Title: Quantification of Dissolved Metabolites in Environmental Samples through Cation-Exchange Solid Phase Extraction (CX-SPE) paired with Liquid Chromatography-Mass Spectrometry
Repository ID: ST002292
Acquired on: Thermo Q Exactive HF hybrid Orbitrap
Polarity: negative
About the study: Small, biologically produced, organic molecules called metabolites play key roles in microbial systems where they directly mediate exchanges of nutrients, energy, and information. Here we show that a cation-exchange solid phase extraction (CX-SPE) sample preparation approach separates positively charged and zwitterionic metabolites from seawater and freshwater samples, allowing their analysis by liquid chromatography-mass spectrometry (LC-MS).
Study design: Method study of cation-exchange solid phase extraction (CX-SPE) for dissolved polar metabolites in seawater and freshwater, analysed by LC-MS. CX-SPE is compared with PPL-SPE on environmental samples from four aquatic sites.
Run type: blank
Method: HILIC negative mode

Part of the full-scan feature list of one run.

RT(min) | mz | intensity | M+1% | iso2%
12.28 | 141.000 | 1.3e5 | - | -
12.28 | 174.961 | 8.8e4 | - | -
12.28 | 125.899 | 8.1e4 | - | -
12.28 | 119.946 | 7.8e4 | - | -
12.28 | 92.927 | 5.2e4 | - | -
12.29 | 560.876 | 3.7e4 | - | -
12.31 | 256.086 | 3.4e4 | - | -
12.32 | 350.870 | 4.3e4 | - | -
12.32 | 381.204 | 3.4e4 | - | -
12.34 | 145.983 | 4.6e4 | - | -
12.36 | 310.878 | 5.5e4 | - | -
12.36 | 255.100 | 5.4e4 | - | -
12.36 | 92.032 | 5.1e4 | - | -
12.36 | 224.094 | 3.9e4 | - | -
12.36 | 320.896 | 3.8e4 | - | -
12.36 | 141.030 | 3.7e4 | - | -
12.36 | 215.082 | 3.6e4 | - | -
12.36 | 440.861 | 3.6e4 | - | -
12.36 | 215.068 | 3.4e4 | - | -
12.38 | 61.036 | 6.9e4 | - | -
12.38 | 189.040 | 4.5e4 | - | -
12.38 | 135.035 | 3.6e4 | - | -
12.39 | 74.961 | 3.5e4 | - | -
12.41 | 61.017 | 1.8e5 | - | -
12.41 | 155.036 | 5.5e4 | - | -
12.41 | 94.962 | 4.3e4 | - | -
12.41 | 212.236 | 3.8e4 | - | -
12.41 | 139.975 | 3.7e4 | - | -
12.41 | 131.043 | 3.4e4 | - | -
12.42 | 112.014 | 3.6e4 | - | -
12.46 | 227.025 | 5.1e4 | - | -
12.47 | 297.154 | 4.4e4 | - | -
12.47 | 140.071 | 3.7e4 | - | -
12.47 | 158.126 | 3.5e4 | - | -
12.52 | 226.073 | 4.9e4 | - | -
12.52 | 124.001 | 4.4e4 | - | -
12.52 | 108.032 | 3.9e4 | - | -
12.54 | 61.998 | 7.3e4 | - | -
12.57 | 141.000 | 1.2e5 | - | -
12.57 | 114.935 | 9.5e4 | - | -
